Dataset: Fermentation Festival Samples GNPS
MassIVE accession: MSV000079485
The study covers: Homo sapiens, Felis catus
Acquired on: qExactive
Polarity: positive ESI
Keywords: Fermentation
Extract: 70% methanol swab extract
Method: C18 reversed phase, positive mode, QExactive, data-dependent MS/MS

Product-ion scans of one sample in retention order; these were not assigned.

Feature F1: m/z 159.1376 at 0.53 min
* 107.951 -> 18
* 113.964 -> 5
* 117.935 -> 4
* 117.960 -> 6
* 125.961 -> 12
* 128.951 -> 100
* 135.945 -> 54
* 141.091 -> 5
* 146.961 -> 37
* 153.956 -> 23

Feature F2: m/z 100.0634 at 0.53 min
* 100.076 -> 100
* 100.112 -> 26

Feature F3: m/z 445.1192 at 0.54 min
* 116.071 -> 13
* 167.055 -> 39
* 171.149 -> 11
* 225.043 -> 14
* 231.097 -> 22
* 244.751 -> 8
* 324.987 -> 8
* 327.152 -> 7
* 342.997 -> 11
* 359.028 -> 100

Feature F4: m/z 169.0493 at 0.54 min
* 109.029 -> 31
* 109.065 -> 5
* 111.008 -> 6
* 111.044 -> 5
* 123.080 -> 7
* 126.031 -> 17
* 141.054 -> 100
* 151.075 -> 6
* 154.026 -> 5
* 169.049 -> 73

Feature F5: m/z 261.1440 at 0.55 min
* 130.050 -> 31
* 132.102 -> 100
* 136.076 -> 14
* 142.050 -> 5
* 150.058 -> 5
* 167.081 -> 5
* 188.070 -> 5
* 198.112 -> 36
* 244.117 -> 32
* 261.145 -> 5

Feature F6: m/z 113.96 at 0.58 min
* 108.958 -> 5
* 113.964 -> 100

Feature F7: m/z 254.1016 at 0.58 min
* 146.060 -> 41
* 164.070 -> 35
* 176.070 -> 82
* 185.027 -> 44
* 188.070 -> 100
* 190.086 -> 36
* 206.080 -> 57
* 218.081 -> 71
* 231.031 -> 42
* 254.103 -> 47

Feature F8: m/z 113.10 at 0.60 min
* 113.024 -> 16
* 113.060 -> 22
* 113.096 -> 100

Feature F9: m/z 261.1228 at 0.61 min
* 107.049 -> 15
* 132.102 -> 28
* 136.076 -> 100
* 146.060 -> 12
* 149.023 -> 15
* 155.081 -> 17
* 188.070 -> 40
* 197.128 -> 22
* 233.128 -> 11
* 261.124 -> 79

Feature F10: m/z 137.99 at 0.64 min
* 114.971 -> 100
* 120.044 -> 17
* 137.987 -> 63

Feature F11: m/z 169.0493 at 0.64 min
* 109.029 -> 31
* 109.065 -> 5
* 111.008 -> 6
* 111.044 -> 5
* 123.080 -> 9
* 126.031 -> 18
* 141.054 -> 100
* 151.075 -> 5
* 154.026 -> 5
* 169.049 -> 77

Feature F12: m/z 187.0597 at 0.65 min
* 105.070 -> 5
* 109.029 -> 5
* 123.081 -> 45
* 127.039 -> 45
* 141.054 -> 18
* 141.091 -> 9
* 151.075 -> 18
* 155.034 -> 100
* 169.086 -> 10
* 187.060 -> 7

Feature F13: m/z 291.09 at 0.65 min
* 123.044 -> 49
* 127.098 -> 9
* 139.039 -> 100
* 147.044 -> 28
* 161.060 -> 4
* 165.054 -> 15
* 179.070 -> 3
* 207.065 -> 15
* 255.124 -> 12
* 273.134 -> 21

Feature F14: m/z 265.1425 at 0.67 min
* 135.080 -> 16
* 159.080 -> 12
* 165.091 -> 11
* 167.070 -> 14
* 173.060 -> 11
* 175.075 -> 22
* 177.054 -> 100
* 187.111 -> 11
* 209.029 -> 11
* 265.142 -> 23

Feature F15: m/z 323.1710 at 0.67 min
* 112.087 -> 5
* 113.071 -> 4
* 129.113 -> 11
* 144.081 -> 13
* 145.028 -> 10
* 147.124 -> 8
* 177.054 -> 100
* 185.107 -> 4
* 246.112 -> 5
* 305.162 -> 20

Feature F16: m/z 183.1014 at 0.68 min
* 109.101 -> 17
* 113.964 -> 51
* 119.086 -> 23
* 123.080 -> 63
* 125.060 -> 94
* 137.096 -> 67
* 147.080 -> 26
* 155.106 -> 29
* 165.091 -> 100
* 183.101 -> 64

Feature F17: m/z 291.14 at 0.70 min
* 123.044 -> 49
* 127.098 -> 9
* 139.039 -> 100
* 147.044 -> 28
* 161.059 -> 5
* 165.054 -> 16
* 179.070 -> 3
* 207.065 -> 15
* 255.123 -> 13
* 273.134 -> 22

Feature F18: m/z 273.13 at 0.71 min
* 110.072 -> 20
* 119.050 -> 4
* 123.044 -> 12
* 126.090 -> 6
* 127.098 -> 79
* 147.044 -> 83
* 213.102 -> 20
* 214.086 -> 6
* 255.124 -> 100
* 273.134 -> 70

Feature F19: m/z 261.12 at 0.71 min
* 107.049 -> 22
* 136.076 -> 100
* 147.044 -> 5
* 149.023 -> 10
* 154.074 -> 5
* 155.081 -> 19
* 170.060 -> 7
* 188.071 -> 20
* 233.128 -> 11
* 261.123 -> 78

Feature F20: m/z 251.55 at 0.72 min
* 110.975 -> 17
* 123.044 -> 15
* 128.986 -> 17
* 139.039 -> 100
* 146.996 -> 15
* 170.996 -> 10
* 174.025 -> 20
* 183.030 -> 19
* 209.012 -> 12
* 227.022 -> 30

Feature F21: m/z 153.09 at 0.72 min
* 107.049 -> 15
* 107.086 -> 40
* 109.101 -> 14
* 111.044 -> 100
* 111.081 -> 24
* 125.060 -> 95
* 125.096 -> 12
* 135.080 -> 24
* 135.117 -> 15
* 153.091 -> 44

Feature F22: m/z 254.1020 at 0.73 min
* 136.075 -> 53
* 164.071 -> 26
* 172.075 -> 40
* 185.028 -> 27
* 188.070 -> 100
* 190.086 -> 46
* 206.081 -> 34
* 208.097 -> 25
* 218.081 -> 36
* 254.104 -> 33

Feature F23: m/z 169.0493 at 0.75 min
* 109.029 -> 32
* 109.065 -> 4
* 111.008 -> 6
* 111.044 -> 5
* 123.080 -> 8
* 125.060 -> 4
* 126.031 -> 17
* 141.054 -> 100
* 154.026 -> 6
* 169.049 -> 77

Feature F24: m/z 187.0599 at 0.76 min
* 105.070 -> 4
* 109.029 -> 6
* 123.080 -> 35
* 127.039 -> 45
* 141.054 -> 18
* 141.091 -> 6
* 151.075 -> 13
* 155.034 -> 100
* 169.086 -> 7
* 187.060 -> 5

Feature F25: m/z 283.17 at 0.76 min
* 133.086 -> 100
* 177.112 -> 13
* 225.109 -> 10
* 265.141 -> 72

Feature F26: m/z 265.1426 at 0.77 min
* 135.080 -> 12
* 145.028 -> 10
* 159.116 -> 9
* 175.075 -> 17
* 175.111 -> 10
* 177.054 -> 100
* 187.111 -> 10
* 201.127 -> 11
* 203.106 -> 10
* 265.143 -> 13

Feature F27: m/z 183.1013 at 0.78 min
* 109.101 -> 13
* 113.964 -> 25
* 119.086 -> 17
* 123.080 -> 61
* 125.060 -> 95
* 137.096 -> 67
* 147.080 -> 25
* 155.106 -> 29
* 165.091 -> 100
* 183.101 -> 73

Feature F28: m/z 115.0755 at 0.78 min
* 104.929 -> 1
* 108.893 -> 1
* 115.075 -> 100

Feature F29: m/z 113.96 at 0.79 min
* 108.959 -> 14
* 113.964 -> 100

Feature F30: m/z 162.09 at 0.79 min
* 115.970 -> 24
* 120.081 -> 6
* 137.987 -> 3
* 138.986 -> 100
* 144.080 -> 4
* 162.091 -> 36

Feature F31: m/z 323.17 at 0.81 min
* 112.087 -> 6
* 113.071 -> 4
* 129.113 -> 12
* 145.028 -> 11
* 147.124 -> 7
* 177.054 -> 100
* 246.112 -> 5
* 289.118 -> 3
* 305.161 -> 25
* 306.144 -> 4

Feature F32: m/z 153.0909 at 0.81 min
* 107.049 -> 22
* 107.086 -> 37
* 109.101 -> 10
* 111.044 -> 91
* 111.081 -> 21
* 125.060 -> 100
* 125.096 -> 15
* 135.080 -> 25
* 135.117 -> 17
* 153.091 -> 41

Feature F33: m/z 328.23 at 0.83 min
* 112.076 -> 5
* 116.071 -> 8
* 133.086 -> 100
* 166.086 -> 4
* 177.112 -> 22
* 195.123 -> 5
* 229.154 -> 4
* 283.174 -> 32
* 310.169 -> 5
* 311.810 -> 4

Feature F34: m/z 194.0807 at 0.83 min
* 108.045 -> 47
* 120.081 -> 9
* 135.044 -> 16
* 136.075 -> 50
* 141.970 -> 18
* 148.076 -> 12
* 164.070 -> 11
* 166.086 -> 100
* 170.973 -> 32
* 194.081 -> 16

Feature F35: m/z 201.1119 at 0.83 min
* 119.086 -> 21
* 123.080 -> 43
* 127.075 -> 27
* 137.096 -> 53
* 141.091 -> 28
* 155.106 -> 61
* 165.091 -> 55
* 183.101 -> 100
* 195.943 -> 22
* 201.111 -> 26

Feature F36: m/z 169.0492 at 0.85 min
* 109.029 -> 30
* 109.065 -> 6
* 111.008 -> 5
* 111.044 -> 4
* 123.080 -> 4
* 126.031 -> 16
* 141.054 -> 100
* 154.026 -> 6
* 169.049 -> 74

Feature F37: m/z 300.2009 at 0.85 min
* 133.086 -> 100
* 177.112 -> 22
* 195.122 -> 5
* 197.128 -> 14
* 239.149 -> 6
* 283.174 -> 19

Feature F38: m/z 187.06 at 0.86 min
* 109.029 -> 5
* 112.016 -> 3
* 123.080 -> 17
* 127.039 -> 45
* 141.054 -> 18
* 141.091 -> 4
* 151.075 -> 5
* 155.034 -> 100
* 169.049 -> 4
* 187.060 -> 6

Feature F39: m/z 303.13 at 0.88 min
* 137.059 -> 100
* 151.038 -> 4
* 167.070 -> 5
* 195.091 -> 25
* 207.091 -> 4
* 239.117 -> 16
* 257.128 -> 29
* 285.123 -> 72
* 303.134 -> 76

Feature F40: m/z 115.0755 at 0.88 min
* 114.971 -> 16
* 115.039 -> 1
* 115.054 -> 2
* 115.075 -> 100

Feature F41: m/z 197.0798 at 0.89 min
* 125.060 -> 27
* 133.101 -> 11
* 137.096 -> 18
* 151.039 -> 100
* 151.075 -> 12
* 151.111 -> 11
* 161.096 -> 12
* 179.070 -> 47
* 179.106 -> 27
* 197.080 -> 28

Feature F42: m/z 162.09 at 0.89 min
* 115.970 -> 25
* 120.081 -> 7
* 138.986 -> 100
* 144.081 -> 5
* 162.091 -> 39

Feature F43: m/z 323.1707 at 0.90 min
* 112.087 -> 6
* 113.071 -> 4
* 129.113 -> 12
* 145.028 -> 11
* 147.124 -> 7
* 177.054 -> 100
* 246.111 -> 5
* 305.161 -> 23
* 306.144 -> 3
* 323.171 -> 26

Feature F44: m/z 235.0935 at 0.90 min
* 113.964 -> 19
* 131.974 -> 5
* 177.053 -> 4
* 189.042 -> 10
* 193.929 -> 5
* 196.904 -> 5
* 211.940 -> 4
* 212.027 -> 4
* 224.898 -> 27
* 235.093 -> 100

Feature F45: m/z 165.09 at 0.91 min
* 116.966 -> 9
* 118.963 -> 14
* 119.086 -> 5
* 123.080 -> 9
* 137.096 -> 8
* 139.982 -> 6
* 141.978 -> 100
* 147.044 -> 7
* 147.080 -> 7
* 165.091 -> 16

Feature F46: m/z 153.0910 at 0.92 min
* 107.086 -> 45
* 109.101 -> 15
* 110.036 -> 12
* 111.044 -> 97
* 111.081 -> 23
* 125.060 -> 100
* 125.096 -> 15
* 135.080 -> 37
* 135.117 -> 15
* 153.091 -> 45

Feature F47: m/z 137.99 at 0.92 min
* 114.971 -> 100
* 137.987 -> 67

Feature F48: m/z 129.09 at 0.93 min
* 101.060 -> 6
* 111.044 -> 6
* 111.081 -> 100
* 112.112 -> 11
* 129.091 -> 58

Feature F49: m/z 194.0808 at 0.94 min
* 108.045 -> 50
* 120.081 -> 9
* 135.044 -> 11
* 136.075 -> 46
* 141.970 -> 12
* 148.075 -> 11
* 164.070 -> 9
* 166.086 -> 100
* 170.973 -> 24
* 194.081 -> 17

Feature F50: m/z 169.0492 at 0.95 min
* 109.029 -> 29
* 111.008 -> 6
* 111.044 -> 4
* 125.060 -> 4
* 126.031 -> 18
* 141.054 -> 100
* 154.026 -> 6
* 169.049 -> 82

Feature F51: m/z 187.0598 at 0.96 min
* 109.029 -> 5
* 123.080 -> 16
* 127.039 -> 41
* 127.075 -> 3
* 141.054 -> 17
* 141.091 -> 3
* 151.075 -> 5
* 155.034 -> 100
* 169.049 -> 4
* 187.060 -> 5

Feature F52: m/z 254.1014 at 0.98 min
* 108.045 -> 25
* 160.076 -> 16
* 164.070 -> 29
* 172.075 -> 38
* 185.028 -> 18
* 188.070 -> 100
* 190.086 -> 37
* 206.081 -> 45
* 208.096 -> 14
* 218.081 -> 33

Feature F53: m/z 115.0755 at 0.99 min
* 114.971 -> 41
* 115.076 -> 100
* 115.095 -> 33
* 115.123 -> 4

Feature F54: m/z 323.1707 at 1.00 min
* 112.087 -> 7
* 129.113 -> 12
* 130.097 -> 3
* 145.028 -> 9
* 147.124 -> 7
* 177.054 -> 100
* 246.112 -> 5
* 305.160 -> 23
* 306.144 -> 4
* 323.173 -> 29

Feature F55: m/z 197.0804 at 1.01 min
* 125.060 -> 30
* 133.101 -> 8
* 137.096 -> 8
* 151.039 -> 100
* 151.075 -> 8
* 151.112 -> 8
* 161.096 -> 7
* 179.070 -> 41
* 179.105 -> 14
* 197.081 -> 23

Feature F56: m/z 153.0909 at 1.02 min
* 107.086 -> 40
* 109.101 -> 15
* 110.037 -> 12
* 111.044 -> 90
* 111.081 -> 18
* 125.060 -> 100
* 125.096 -> 11
* 135.080 -> 28
* 135.117 -> 17
* 153.091 -> 39

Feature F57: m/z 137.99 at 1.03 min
* 114.971 -> 100
* 137.987 -> 63

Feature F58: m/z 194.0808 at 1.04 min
* 108.045 -> 54
* 120.081 -> 7
* 135.044 -> 7
* 136.076 -> 46
* 141.970 -> 10
* 148.075 -> 11
* 164.070 -> 11
* 166.086 -> 100
* 170.973 -> 13
* 194.081 -> 21

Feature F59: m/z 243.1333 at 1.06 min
* 109.065 -> 8
* 123.080 -> 7
* 129.066 -> 30
* 132.102 -> 73
* 139.982 -> 10
* 141.065 -> 8
* 144.101 -> 6
* 149.096 -> 9
* 197.128 -> 100
* 207.138 -> 10

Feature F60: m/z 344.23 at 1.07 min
* 120.081 -> 17
* 132.102 -> 3
* 133.086 -> 100
* 177.112 -> 23
* 182.053 -> 10
* 280.120 -> 3
* 327.199 -> 4

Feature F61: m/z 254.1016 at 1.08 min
* 108.045 -> 22
* 116.966 -> 15
* 160.076 -> 14
* 164.070 -> 27
* 172.075 -> 33
* 185.028 -> 16
* 188.070 -> 100
* 190.086 -> 34
* 206.081 -> 40
* 218.081 -> 32

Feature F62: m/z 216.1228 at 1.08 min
* 118.087 -> 3
* 130.122 -> 3
* 135.080 -> 6
* 139.075 -> 8
* 153.090 -> 5
* 163.075 -> 12
* 181.086 -> 100
* 192.948 -> 16
* 198.149 -> 17
* 199.096 -> 16

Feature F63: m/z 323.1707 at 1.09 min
* 112.087 -> 5
* 129.113 -> 12
* 130.097 -> 3
* 145.028 -> 10
* 147.124 -> 6
* 177.054 -> 100
* 246.112 -> 5
* 305.160 -> 23
* 306.144 -> 3
* 323.172 -> 30

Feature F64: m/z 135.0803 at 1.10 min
* 105.070 -> 11
* 107.050 -> 24
* 107.086 -> 100
* 109.065 -> 6
* 116.967 -> 3
* 117.070 -> 16
* 135.080 -> 99

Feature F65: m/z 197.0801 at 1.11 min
* 125.060 -> 27
* 133.101 -> 4
* 137.096 -> 5
* 151.039 -> 100
* 151.074 -> 5
* 151.111 -> 3
* 179.070 -> 41
* 179.105 -> 6
* 182.057 -> 4
* 197.080 -> 16

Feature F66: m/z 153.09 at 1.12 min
* 107.086 -> 44
* 109.101 -> 11
* 110.036 -> 9
* 111.044 -> 99
* 111.081 -> 19
* 125.060 -> 100
* 125.096 -> 15
* 135.080 -> 37
* 135.117 -> 13
* 153.091 -> 43

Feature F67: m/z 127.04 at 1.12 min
* 109.029 -> 7
* 109.065 -> 13
* 109.101 -> 13
* 116.966 -> 6
* 127.039 -> 100

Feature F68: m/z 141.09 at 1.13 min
* 105.070 -> 4
* 115.970 -> 5
* 116.966 -> 35
* 117.966 -> 100
* 123.080 -> 21
* 126.972 -> 4
* 141.091 -> 21

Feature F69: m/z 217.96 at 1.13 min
* 165.091 -> 6
* 172.096 -> 7
* 176.933 -> 8
* 183.102 -> 16
* 194.943 -> 100
* 212.954 -> 6
* 217.959 -> 24

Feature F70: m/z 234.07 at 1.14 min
* 111.081 -> 45
* 136.076 -> 5
* 139.075 -> 100
* 157.086 -> 20
* 175.075 -> 5
* 189.028 -> 5
* 216.063 -> 19
* 223.902 -> 10
* 234.073 -> 65

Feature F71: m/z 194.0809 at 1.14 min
* 108.045 -> 48
* 120.081 -> 6
* 135.044 -> 3
* 136.076 -> 41
* 141.970 -> 4
* 148.075 -> 10
* 164.070 -> 10
* 166.086 -> 100
* 170.973 -> 8
* 194.081 -> 8

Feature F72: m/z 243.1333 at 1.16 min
* 123.081 -> 4
* 129.066 -> 44
* 132.102 -> 78
* 141.065 -> 5
* 149.096 -> 4
* 169.133 -> 6
* 197.128 -> 100
* 207.138 -> 7
* 243.137 -> 4

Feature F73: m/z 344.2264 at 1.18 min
* 133.086 -> 100
* 177.112 -> 18
* 181.049 -> 8
* 182.052 -> 14
* 239.149 -> 3
* 283.174 -> 4
* 327.201 -> 8

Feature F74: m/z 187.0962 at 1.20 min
* 105.070 -> 11
* 123.080 -> 100
* 133.065 -> 3
* 141.091 -> 14
* 151.075 -> 41
* 169.086 -> 17
* 187.097 -> 9

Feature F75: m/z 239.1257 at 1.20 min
* 116.966 -> 12
* 123.081 -> 6
* 163.075 -> 4
* 175.123 -> 27
* 179.107 -> 5
* 192.948 -> 7
* 200.918 -> 7
* 215.964 -> 5
* 221.129 -> 100
* 239.125 -> 84

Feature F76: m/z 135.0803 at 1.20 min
* 105.070 -> 13
* 107.049 -> 21
* 107.086 -> 100
* 109.065 -> 5
* 116.966 -> 3
* 117.070 -> 16
* 119.086 -> 3
* 135.080 -> 69

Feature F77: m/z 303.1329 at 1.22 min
* 195.091 -> 41
* 207.092 -> 5
* 267.113 -> 4
* 285.123 -> 100
* 303.135 -> 48

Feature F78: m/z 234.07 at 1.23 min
* 111.081 -> 53
* 135.037 -> 3
* 139.075 -> 90
* 157.086 -> 18
* 188.070 -> 3
* 209.930 -> 3
* 216.063 -> 27
* 217.107 -> 4
* 223.901 -> 5
* 234.073 -> 100

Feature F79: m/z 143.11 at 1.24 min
* 102.013 -> 10
* 107.086 -> 54
* 113.964 -> 10
* 114.967 -> 19
* 116.966 -> 10
* 117.966 -> 17
* 120.024 -> 100
* 125.096 -> 82
* 131.036 -> 6
* 143.106 -> 46

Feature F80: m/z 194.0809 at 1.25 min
* 108.045 -> 52
* 120.081 -> 6
* 136.076 -> 45
* 148.075 -> 10
* 164.070 -> 11
* 166.086 -> 100
* 170.973 -> 4
* 194.081 -> 6

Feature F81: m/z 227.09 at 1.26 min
* 123.081 -> 26
* 155.070 -> 26
* 166.062 -> 21
* 167.070 -> 100
* 178.062 -> 73
* 181.049 -> 26
* 181.085 -> 23
* 195.065 -> 21
* 209.081 -> 55
* 227.089 -> 31

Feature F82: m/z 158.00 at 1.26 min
* 106.992 -> 80
* 111.968 -> 6
* 112.084 -> 3
* 125.003 -> 100
* 158.003 -> 4

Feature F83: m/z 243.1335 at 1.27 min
* 107.086 -> 6
* 123.080 -> 6
* 129.066 -> 23
* 132.102 -> 100
* 139.982 -> 6
* 141.066 -> 8
* 149.096 -> 7
* 153.091 -> 4
* 197.128 -> 84
* 207.138 -> 8

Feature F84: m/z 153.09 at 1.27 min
* 107.086 -> 34
* 109.101 -> 11
* 110.037 -> 10
* 111.044 -> 100
* 111.081 -> 15
* 125.060 -> 100
* 125.096 -> 15
* 135.080 -> 24
* 135.117 -> 12
* 153.091 -> 30

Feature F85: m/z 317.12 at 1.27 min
* 167.070 -> 24
* 178.062 -> 15
* 182.057 -> 24
* 185.081 -> 20
* 194.057 -> 100
* 197.081 -> 73
* 209.081 -> 44
* 235.096 -> 21
* 251.091 -> 14
* 263.091 -> 37

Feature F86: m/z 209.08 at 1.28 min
* 123.080 -> 17
* 133.101 -> 9
* 149.096 -> 9
* 151.111 -> 11
* 166.063 -> 9
* 178.062 -> 37
* 179.033 -> 9
* 181.085 -> 12
* 194.057 -> 53
* 209.079 -> 100

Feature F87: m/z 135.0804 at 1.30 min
* 105.070 -> 14
* 107.049 -> 22
* 107.086 -> 100
* 109.065 -> 3
* 117.070 -> 11
* 119.086 -> 5
* 135.080 -> 61

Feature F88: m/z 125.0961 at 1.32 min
* 105.070 -> 8
* 107.050 -> 3
* 107.086 -> 68
* 109.064 -> 3
* 111.044 -> 5
* 125.096 -> 100

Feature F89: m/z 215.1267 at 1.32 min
* 109.065 -> 6
* 109.101 -> 8
* 123.081 -> 6
* 127.112 -> 24
* 133.101 -> 6
* 151.112 -> 19
* 155.106 -> 25
* 179.106 -> 20
* 197.117 -> 20
* 215.126 -> 100

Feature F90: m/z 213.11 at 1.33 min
* 107.049 -> 28
* 107.086 -> 4
* 116.966 -> 3
* 135.080 -> 14
* 149.096 -> 4
* 153.091 -> 5
* 163.075 -> 33
* 167.070 -> 100
* 195.102 -> 24
* 213.111 -> 6

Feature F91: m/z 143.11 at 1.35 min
* 102.013 -> 14
* 107.086 -> 48
* 113.964 -> 11
* 114.966 -> 19
* 116.966 -> 11
* 117.966 -> 9
* 118.963 -> 9
* 120.024 -> 100
* 125.096 -> 84
* 143.106 -> 43

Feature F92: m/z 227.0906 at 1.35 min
* 139.075 -> 18
* 155.070 -> 20
* 166.062 -> 17
* 167.070 -> 100
* 178.062 -> 66
* 181.049 -> 20
* 181.085 -> 22
* 195.065 -> 22
* 209.081 -> 52
* 227.091 -> 16

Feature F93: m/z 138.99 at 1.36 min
* 111.081 -> 10
* 114.971 -> 3
* 115.970 -> 100
* 121.028 -> 9
* 121.065 -> 6
* 121.101 -> 4

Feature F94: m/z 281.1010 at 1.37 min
* 181.086 -> 17
* 191.070 -> 23
* 204.078 -> 37
* 209.080 -> 20
* 220.073 -> 32
* 221.080 -> 73
* 223.096 -> 22
* 234.088 -> 27
* 235.096 -> 38
* 263.091 -> 100

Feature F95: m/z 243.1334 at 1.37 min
* 109.065 -> 4
* 123.081 -> 8
* 129.066 -> 13
* 132.102 -> 100
* 139.982 -> 5
* 141.066 -> 10
* 149.096 -> 7
* 153.091 -> 5
* 197.128 -> 76
* 207.137 -> 10

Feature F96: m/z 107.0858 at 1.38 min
* 105.046 -> 5
* 105.070 -> 48
* 107.086 -> 100

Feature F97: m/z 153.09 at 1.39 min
* 107.086 -> 26
* 109.101 -> 9
* 110.036 -> 11
* 111.044 -> 92
* 111.081 -> 10
* 125.060 -> 100
* 125.096 -> 13
* 135.080 -> 19
* 135.116 -> 8
* 153.091 -> 21

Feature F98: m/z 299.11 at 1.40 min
* 192.078 -> 29
* 194.057 -> 100
* 197.080 -> 17
* 208.073 -> 13
* 209.081 -> 23
* 220.073 -> 15
* 223.096 -> 17
* 235.096 -> 21
* 236.067 -> 18
* 251.091 -> 27

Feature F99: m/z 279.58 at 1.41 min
* 143.001 -> 13
* 149.023 -> 63
* 153.054 -> 31
* 158.996 -> 21
* 177.007 -> 10
* 177.054 -> 11
* 185.012 -> 11
* 185.081 -> 100
* 223.055 -> 20
* 232.060 -> 10

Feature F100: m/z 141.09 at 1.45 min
* 105.070 -> 4
* 113.096 -> 4
* 113.964 -> 3
* 115.970 -> 4
* 116.966 -> 34
* 117.966 -> 100
* 123.080 -> 17
* 126.972 -> 3
* 141.091 -> 19
